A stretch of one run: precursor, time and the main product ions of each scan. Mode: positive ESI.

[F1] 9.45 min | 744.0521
{"mzs": [99.0817,115.0757,117.0914,157.1236,175.1339,184.0736,233.1749,389.2517,447.2932,505.3347,563.3773,621.4202,679.4554,737.5032], "intensities": [29,41,100,32,87,42,40,70,88,78,65,52,46,38]}

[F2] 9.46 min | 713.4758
{"mzs": [87.0440,108.0865,115.0757,117.0910,137.1080,157.1227,175.1348,233.1740,337.1072,447.2933,505.3367,563.3742,621.4173,713.4745], "intensities": [14,31,13,32,17,18,24,19,13,22,19,15,16,100]}

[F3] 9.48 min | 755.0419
{"mzs": [115.0759,117.0915,157.1052,175.1342,184.0741,186.1244,233.1755,389.2508,447.2925,505.3346,563.3775,621.4189,679.4620,737.5001], "intensities": [37,88,35,65,85,46,38,67,100,68,75,63,56,43]}

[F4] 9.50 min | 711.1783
{"mzs": [87.0445,101.0601,108.0857,115.0746,117.0912,137.1078,157.1213,166.1273,175.1334,233.1769,337.1017,365.1357,366.1406,505.3306], "intensities": [21,18,42,18,36,22,20,23,42,19,15,100,85,16]}

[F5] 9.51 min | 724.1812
{"mzs": [117.0918,175.1336,339.2876,380.2477,409.2685,438.2893,447.2934,496.3304,505.3360,525.3564,621.4224,720.4828,720.9863,721.4915], "intensities": [48,45,52,49,62,57,69,51,47,45,45,46,100,48]}

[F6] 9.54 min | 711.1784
{"mzs": [108.0862,115.0757,117.0908,137.1078,157.1223,166.1268,175.1325,233.1740,337.1064,365.1365,366.1401,367.1419,447.2917,505.3327], "intensities": [35,21,41,19,26,15,38,18,14,100,86,14,18,14]}

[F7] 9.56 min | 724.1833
{"mzs": [117.0919,175.1335,339.2919,380.2466,438.2887,447.2983,467.3105,467.8097,496.3269,505.3327,525.3544,621.4242,679.4674,720.9873], "intensities": [100,100,60,67,94,72,83,72,72,68,60,71,77,89]}

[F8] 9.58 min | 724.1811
{"mzs": [117.0917,175.1340,339.2904,380.2489,389.2519,409.2667,438.2895,447.2928,467.3135,496.3314,505.3362,563.3788,621.4185,679.4633], "intensities": [100,84,71,63,73,71,77,73,76,61,67,70,60,64]}

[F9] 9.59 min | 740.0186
{"mzs": [87.0443,115.0735,117.0915,157.1236,175.1325,184.0740,200.1220,233.1729,389.2524,447.2924,563.3748,679.4594,719.4956,737.5140], "intensities": [62,34,33,26,32,100,41,26,28,32,36,31,31,39]}

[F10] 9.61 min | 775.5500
{"mzs": [117.0913,157.1061,157.1235,175.1334,184.0748,186.1254,233.1750,389.2511,447.2929,505.3341,563.3773,621.4181,679.4617,737.5007], "intensities": [100,22,36,70,29,40,49,59,74,60,53,58,48,28]}

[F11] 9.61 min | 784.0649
{"mzs": [117.0914,157.1052,157.1204,175.1329,184.0741,186.1249,233.1757,389.2504,447.2937,505.3346,563.3773,621.4171,679.4627,737.5056], "intensities": [26,13,10,23,100,15,13,20,26,26,21,19,15,14]}

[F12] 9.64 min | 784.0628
{"mzs": [117.0917,157.1050,157.1218,175.1339,184.0737,186.1254,233.1755,389.2506,447.2931,505.3343,563.3777,621.4179,679.4581,737.4980], "intensities": [48,19,21,48,100,31,27,40,58,45,44,36,32,27]}

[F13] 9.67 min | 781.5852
{"mzs": [115.0759,117.0914,157.1043,175.1333,184.0739,186.1253,233.1756,389.2507,447.2941,505.3349,563.3765,621.4178,679.4611,737.5028], "intensities": [39,100,41,78,82,51,40,73,98,83,87,80,59,46]}

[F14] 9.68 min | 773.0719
{"mzs": [99.0812,115.0760,117.0915,157.1230,175.1339,233.1748,389.2503,447.2931,505.3360,563.3767,621.4191,679.4603,737.5018,771.5187], "intensities": [29,63,100,37,79,40,75,86,73,71,61,50,43,24]}

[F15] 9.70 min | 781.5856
{"mzs": [115.0758,117.0913,157.1047,175.1334,184.0742,186.1247,233.1750,389.2513,447.2922,505.3351,563.3758,621.4194,679.4607,737.5024], "intensities": [37,93,37,69,92,42,45,73,100,84,80,67,60,50]}

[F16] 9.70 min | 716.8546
{"mzs": [117.0916,175.1338,186.1252,351.2250,389.2505,409.2661,438.2875,447.2941,467.3095,496.3313,505.3312,525.3530,563.3767,679.4571], "intensities": [100,55,48,46,54,72,67,87,46,67,50,47,42,42]}

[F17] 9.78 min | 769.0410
{"mzs": [87.0456,99.0807,115.0768,117.0926,157.1226,175.1333,184.0740,203.1272,337.1060,417.2438,475.2898,505.3388,533.3298,621.4149], "intensities": [95,25,36,52,38,33,100,39,40,27,30,26,30,25]}

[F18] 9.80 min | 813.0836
{"mzs": [117.0913,157.1052,157.1231,175.1338,184.0740,186.1247,233.1755,389.2479,447.2941,505.3366,563.3774,621.4170,679.4592,737.5024], "intensities": [100,41,35,76,51,53,53,63,85,89,75,69,60,53]}

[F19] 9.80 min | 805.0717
{"mzs": [117.0918,157.1235,175.1334,233.1746,389.2500,447.2931,505.3357,563.3771,621.4182,679.4582,737.5023,802.8893,803.2217,803.5562], "intensities": [100,37,83,49,59,82,63,59,61,51,42,58,92,76]}

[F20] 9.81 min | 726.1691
{"mzs": [117.0915,175.1352,380.2459,389.2534,409.2659,409.7706,438.2861,447.2950,467.3105,467.8110,496.3327,505.3338,679.4620,726.1673], "intensities": [10,6,7,7,11,6,13,7,9,6,10,10,10,100]}

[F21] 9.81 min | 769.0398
{"mzs": [87.0456,117.0900,157.1219,175.1337,184.0741,200.1225,233.1726,337.1059,389.2501,417.2444,447.3001,563.3804,679.4625,748.5229], "intensities": [56,52,45,42,100,19,22,47,20,35,22,42,23,26]}

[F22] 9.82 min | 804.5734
{"mzs": [115.0756,117.0916,157.1227,175.1337,186.1242,233.1756,389.2531,447.2925,505.3337,563.3771,621.4187,679.4622,737.5014,802.8894], "intensities": [40,100,55,97,46,51,66,93,72,73,59,56,52,37]}

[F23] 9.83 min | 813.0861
{"mzs": [117.0916,157.1049,157.1230,175.1338,186.1252,233.1756,389.2523,447.2943,505.3338,563.3766,621.4199,679.4594,737.5018,795.5469], "intensities": [86,36,47,86,54,55,76,100,92,86,90,75,63,44]}

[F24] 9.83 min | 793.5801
{"mzs": [87.0451,99.0810,101.0962,108.0863,115.0759,117.0916,118.0933,137.1080,157.1231,159.1392,166.1271,175.1335,233.1759,291.2169], "intensities": [26,30,8,59,52,100,7,22,46,8,11,61,37,11]}

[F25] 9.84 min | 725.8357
{"mzs": [117.0908,175.1340,380.2464,409.2687,438.2902,447.2917,467.3078,496.3290,505.3329,563.3727,621.4219,679.4604,680.4647,725.8346], "intensities": [7,6,8,6,6,7,7,5,8,5,5,7,5,100]}

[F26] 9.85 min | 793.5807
{"mzs": [87.0449,99.0813,108.0865,115.0758,117.0916,137.1071,157.1232,166.1282,173.1191,175.1333,176.1364,233.1758,291.2158,367.2674], "intensities": [37,30,86,48,100,35,49,22,12,88,12,41,12,11]}

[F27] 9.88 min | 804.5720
{"mzs": [115.0759,117.0917,157.1048,157.1224,175.1333,233.1753,389.2521,447.2938,505.3363,563.3773,621.4193,679.4611,737.5021,795.5421], "intensities": [53,100,34,44,97,53,70,94,75,75,60,60,48,35]}

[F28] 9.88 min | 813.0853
{"mzs": [115.0758,117.0915,157.1231,175.1337,186.1246,233.1750,389.2516,447.2928,505.3338,563.3776,621.4199,679.4604,737.5028,795.5439], "intensities": [36,87,46,70,52,48,80,100,93,94,87,75,60,48]}

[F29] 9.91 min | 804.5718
{"mzs": [115.0758,117.0918,157.1224,175.1336,233.1757,389.2521,447.2935,505.3355,563.3764,621.4203,679.4615,737.5016,801.0417,801.5439], "intensities": [58,100,43,87,53,71,91,78,68,70,60,45,47,34]}

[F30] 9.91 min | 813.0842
{"mzs": [117.0912,157.1041,157.1222,175.1339,186.1254,233.1756,389.2516,447.2936,505.3351,563.3771,621.4189,679.4617,737.5057,795.5441], "intensities": [83,43,44,73,55,43,72,100,97,82,86,79,58,41]}

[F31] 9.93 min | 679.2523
{"mzs": [337.1048,338.1084,365.1362,366.1396,367.1433], "intensities": [51,10,100,22,3]}

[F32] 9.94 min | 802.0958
{"mzs": [99.0816,115.0751,117.0915,157.1228,175.1335,233.1757,389.2515,447.2929,505.3341,563.3770,621.4193,679.4587,737.5040,800.5394], "intensities": [12,21,36,15,28,17,22,26,26,22,21,21,17,100]}

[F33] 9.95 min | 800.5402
{"mzs": [115.0759,117.0911,157.1232,175.1331,233.1759,389.2524,447.2937,505.3354,563.3789,621.4181,679.4600,737.5035,795.5433,800.5386], "intensities": [18,24,11,16,12,13,19,17,15,17,14,11,10,100]}

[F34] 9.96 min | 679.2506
{"mzs": [337.1049,338.1089,365.1367,366.1393,367.1420], "intensities": [49,9,100,21,3]}

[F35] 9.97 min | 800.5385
{"mzs": [87.0455,99.0816,115.0764,117.0917,157.1217,175.1338,389.2512,447.2934,505.3365,563.3773,621.4178,679.4592,737.5026,800.5378], "intensities": [6,8,10,17,8,11,8,10,12,10,10,8,9,100]}

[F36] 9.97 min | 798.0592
{"mzs": [87.0451,99.0796,115.0765,117.0921,157.1224,175.1338,233.1732,447.2905,496.3283,505.3350,621.4215,679.4589,737.5039,795.5457], "intensities": [54,29,55,100,53,80,37,36,36,35,36,29,35,44]}

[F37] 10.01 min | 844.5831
{"mzs": [117.0917,157.1054,157.1224,175.1343,186.1255,389.2511,447.2946,505.3361,563.3781,621.4165,679.4603,737.5045,795.5472,844.5842], "intensities": [5,4,3,5,4,6,7,8,7,6,6,4,3,100]}

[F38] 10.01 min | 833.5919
{"mzs": [99.0812,115.0761,117.0918,157.1229,175.1336,186.1251,233.1745,389.2513,447.2938,505.3351,563.3762,621.4182,679.4608,737.5004], "intensities": [30,33,100,41,69,40,43,56,53,65,48,49,50,35]}

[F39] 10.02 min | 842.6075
{"mzs": [99.0807,117.0917,157.1229,175.1337,186.1246,233.1759,389.2513,447.2932,505.3358,563.3776,621.4174,679.4604,737.5031,795.5416], "intensities": [38,100,52,82,59,63,65,94,94,86,100,78,56,55]}

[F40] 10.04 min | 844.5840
{"mzs": [117.0915,157.1223,175.1334,186.1251,233.1754,389.2523,447.2932,505.3347,563.3758,621.4183,679.4607,737.5029,795.5464,844.5842], "intensities": [6,3,4,3,3,6,7,7,7,6,6,4,4,100]}

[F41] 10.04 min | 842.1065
{"mzs": [117.0916,157.1056,157.1225,175.1336,186.1244,233.1757,389.2514,447.2946,505.3351,563.3767,621.4196,679.4620,737.5004,795.5452], "intensities": [99,37,50,96,60,51,80,100,92,93,91,87,76,50]}

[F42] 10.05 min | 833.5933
{"mzs": [115.0761,117.0918,157.1225,175.1335,186.1244,233.1759,389.2519,447.2943,505.3354,563.3781,621.4194,679.4609,737.5027,795.5433], "intensities": [44,100,50,96,40,55,74,81,67,64,62,56,39,35]}

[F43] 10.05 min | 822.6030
{"mzs": [87.0445,99.0810,108.0866,115.0755,117.0915,137.1077,157.1230,166.1279,175.1333,233.1748,291.2174,309.2277,367.2683,425.3127], "intensities": [34,33,69,48,100,27,49,23,90,49,16,10,13,13]}

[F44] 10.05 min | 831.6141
{"mzs": [115.0760,117.0919,157.1047,157.1225,175.1335,233.1757,389.2515,447.2927,505.3349,563.3781,621.4185,679.4611,737.5035,795.5460], "intensities": [54,100,35,46,82,58,67,92,73,69,63,65,56,39]}

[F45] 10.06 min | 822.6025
{"mzs": [87.0447,99.0810,101.0963,108.0868,115.0760,117.0916,137.1076,157.1238,166.1284,175.1335,233.1757,291.2189,309.2276,367.2704], "intensities": [37,29,10,67,49,100,26,44,17,79,43,13,9,9]}

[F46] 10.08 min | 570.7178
{"mzs": [155.0791,174.0727,203.0953,232.1145,233.1118,247.0450,249.0627,307.1056,337.1023,365.1432,447.2937,505.3318,563.3796,570.7188], "intensities": [5,13,10,7,6,4,8,5,5,5,6,7,6,100]}

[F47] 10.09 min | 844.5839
{"mzs": [117.0915,157.1052,157.1224,175.1339,186.1245,389.2521,447.2935,505.3340,563.3770,621.4190,679.4608,737.5023,795.5442,844.5841], "intensities": [5,3,3,4,4,5,7,7,6,6,6,5,3,100]}

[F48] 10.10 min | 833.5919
{"mzs": [115.0759,117.0913,157.1229,175.1335,186.1241,233.1754,389.2522,447.2926,505.3351,563.3769,621.4181,679.4614,737.5023,830.0613], "intensities": [54,100,51,97,37,56,73,78,74,64,61,56,46,40]}

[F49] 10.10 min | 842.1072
{"mzs": [117.0914,157.1046,157.1223,175.1337,186.1251,233.1754,389.2522,447.2943,505.3357,563.3767,621.4194,679.4611,737.5040,795.5444], "intensities": [90,48,44,79,67,55,82,97,90,100,89,97,78,55]}

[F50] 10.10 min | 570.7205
{"mzs": [174.0728,175.0692,203.0937,209.0311,232.1130,247.0468,249.0609,261.1362,307.1057,365.1464,447.2943,505.3371,563.3780,570.7191], "intensities": [12,5,9,6,6,6,9,5,5,7,7,7,6,100]}

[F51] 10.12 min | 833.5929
{"mzs": [115.0758,117.0914,157.1229,175.1335,233.1755,389.2526,447.2930,505.3339,563.3763,621.4190,679.4605,737.5026,830.0613,830.5643], "intensities": [40,100,39,83,47,58,67,62,59,54,52,41,61,40]}

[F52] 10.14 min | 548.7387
{"mzs": [87.0446,99.0800,105.0343,115.0756,117.0915,149.0604,157.1217,158.1269,175.1323,233.0811,233.1745,337.1060,338.1112], "intensities": [43,40,14,34,43,11,14,13,23,22,13,100,15]}

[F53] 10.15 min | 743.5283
{"mzs": [117.0906,157.1221,380.2443,389.2510,409.2655,438.2899,447.2948,467.3099,496.3265,505.3334,525.3497,621.4150,679.4639,737.5007], "intensities": [100,65,65,66,89,73,89,99,74,58,58,64,87,76]}

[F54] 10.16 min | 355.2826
{"mzs": [105.0422,133.9759,355.2838], "intensities": [5,5,100]}

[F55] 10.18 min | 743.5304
{"mzs": [117.0913,175.1340,186.1241,389.2528,409.2697,438.2910,447.2943,467.3067,496.3326,496.8344,505.3377,525.3541,563.3801,737.5027], "intensities": [82,66,54,59,94,90,100,76,55,56,95,77,55,87]}

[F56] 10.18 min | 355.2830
{"mzs": [105.0342,133.9754,355.2837], "intensities": [11,5,100]}

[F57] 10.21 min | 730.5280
{"mzs": [87.0449,99.0813,108.0865,115.0763,117.0916,137.1073,157.1229,166.1281,175.1339,233.1758,447.2928,505.3363,563.3718,679.4614], "intensities": [29,27,77,58,100,44,30,33,52,42,33,25,22,24]}

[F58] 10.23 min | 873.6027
{"mzs": [117.0914,175.1340,186.1248,233.1745,389.2510,447.2942,505.3351,563.3766,621.4181,679.4610,737.5044,795.5441,853.5828,873.6046], "intensities": [7,7,6,4,6,8,7,7,8,9,6,5,3,100]}

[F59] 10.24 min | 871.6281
{"mzs": [117.0910,157.1220,175.1329,186.1253,233.1765,389.2509,447.2925,505.3354,563.3772,621.4185,679.4625,737.5022,795.5425,853.5858], "intensities": [100,60,86,65,59,58,77,85,90,90,87,66,60,44]}

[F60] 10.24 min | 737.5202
{"mzs": [117.0913,175.1335,233.1739,389.2513,409.2719,438.2877,447.2937,467.3110,496.3311,505.3375,525.3546,563.3784,621.4176,679.4584], "intensities": [100,84,60,65,77,83,85,65,77,96,57,75,62,53]}

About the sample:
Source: Homo sapiens
Instrument: maXis
Preparation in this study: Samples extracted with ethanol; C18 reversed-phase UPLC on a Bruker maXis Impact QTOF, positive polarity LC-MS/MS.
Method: C18 RP-UPLC maXis Impact positive mode
Material: oral cavity swab
Clinical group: healthy late preterm infant
Accession: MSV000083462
